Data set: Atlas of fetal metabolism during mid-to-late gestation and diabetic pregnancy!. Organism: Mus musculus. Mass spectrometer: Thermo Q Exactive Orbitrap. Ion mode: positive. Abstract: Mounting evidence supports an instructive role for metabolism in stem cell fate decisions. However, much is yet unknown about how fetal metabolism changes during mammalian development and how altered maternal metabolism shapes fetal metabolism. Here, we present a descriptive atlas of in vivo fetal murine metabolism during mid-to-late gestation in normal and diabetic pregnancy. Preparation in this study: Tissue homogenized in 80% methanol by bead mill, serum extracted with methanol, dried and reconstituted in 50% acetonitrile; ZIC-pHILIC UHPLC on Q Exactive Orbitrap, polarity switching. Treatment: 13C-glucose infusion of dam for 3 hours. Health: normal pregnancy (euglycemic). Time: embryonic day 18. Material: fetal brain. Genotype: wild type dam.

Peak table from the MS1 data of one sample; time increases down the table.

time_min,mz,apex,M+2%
9.29,198.1118,2.0e4,-
9.29,290.0625,1.9e4,-
9.29,213.0474,1.9e4,-
9.29,250.0372,1.5e4,-
9.29,104.0825,1.3e4,-
9.34,231.0103,1.2e5,-
9.34,212.0099,9.6e4,-
9.34,293.1354,7.9e4,-
9.34,294.1390,4.4e4,-
9.34,346.1233,4.3e4,-
9.34,161.1279,3.8e4,-
9.34,240.9243,2.7e4,-
9.34,332.1840,1.8e4,-
9.34,260.1959,1.8e4,-
9.34,301.0154,1.5e4,-
9.34,104.0991,1.3e4,-
9.39,292.1321,1.4e5,-
9.39,226.0550,7.7e4,-
9.39,198.0269,6.1e4,-
9.39,205.1178,5.1e4,-
9.39,665.0367,4.3e4,-
9.39,333.0581,3.7e4,-
9.39,708.0786,3.7e4,-
9.39,319.1597,3.6e4,-
9.39,162.1120,2.7e4,-
9.39,246.9842,2.4e4,-
9.39,145.1331,2.0e4,-
9.39,243.1363,1.5e4,-
9.39,428.0774,1.3e4,-
9.39,206.1019,1.3e4,-
9.44,590.1068,1.6e5,-
9.44,427.0934,9.5e4,-
9.44,589.0422,6.2e4,-
9.44,309.1644,3.7e4,-
9.44,592.0519,3.1e4,-
9.44,681.3531,3.0e4,-
9.44,591.0483,3.0e4,-
9.44,337.1703,2.7e4,-
9.44,502.9845,2.5e4,-
9.44,246.1327,2.4e4,-
9.44,316.0311,2.3e4,-
9.44,366.0948,2.1e4,-
9.44,567.0602,2.0e4,-
9.44,192.1589,1.4e4,-
9.49,212.1754,1.2e5,-
9.49,596.0594,8.0e4,-
9.49,595.8083,1.8e4,-
9.49,296.0286,1.6e4,-
9.55,260.0520,1.1e5,-
9.55,684.2531,1.0e5,-
9.55,327.5952,8.2e4,-
9.55,649.0199,5.6e4,-
9.55,681.2100,5.2e4,-
9.55,596.1844,4.6e4,-
9.55,605.9774,4.1e4,-
9.55,725.9231,3.6e4,-
9.55,538.0815,3.5e4,-
9.55,719.0878,2.2e4,-
9.55,520.1803,1.4e4,-
9.55,117.1021,1.3e4,-
9.60,212.0583,1.4e5,-
9.60,709.7891,1.1e5,-
9.60,621.5674,1.1e5,-
9.60,228.1951,6.0e4,-
9.60,180.0439,5.4e4,-
9.60,828.0868,4.9e4,-
9.60,621.0655,4.7e4,-
9.60,212.0673,4.2e4,-
9.60,595.9342,4.2e4,-
9.60,621.8175,3.9e4,-
9.60,512.0142,3.8e4,-
9.60,97.9915,3.4e4,-
9.60,681.4965,2.9e4,-
9.60,912.0021,2.3e4,-
9.60,97.0279,1.4e4,-
9.60,218.1379,1.2e4,-
9.60,208.1904,1.2e4,-
9.60,114.0549,1.1e4,-
9.60,282.2205,1.1e4,-
9.65,709.9324,1.5e5,-
9.65,139.0175,1.4e5,-
9.65,621.1915,1.3e5,-
9.65,710.2186,1.2e5,-
9.65,627.9464,9.4e4,21
9.65,546.9972,9.3e4,18
9.65,177.0501,8.6e4,-
9.65,710.3619,7.0e4,-
9.65,212.0807,7.0e4,-
9.65,709.6464,4.9e4,-
9.65,586.9742,4.5e4,-
9.65,681.0674,4.3e4,-
9.65,750.0667,4.0e4,-
9.65,178.0534,3.6e4,-
9.65,589.0072,3.4e4,-
9.65,710.5044,3.2e4,-
9.65,179.0569,2.3e4,-
9.65,643.9241,1.2e4,-
9.65,201.1590,1.0e4,-
9.70,319.1123,1.9e5,-
9.70,710.0754,1.7e5,-
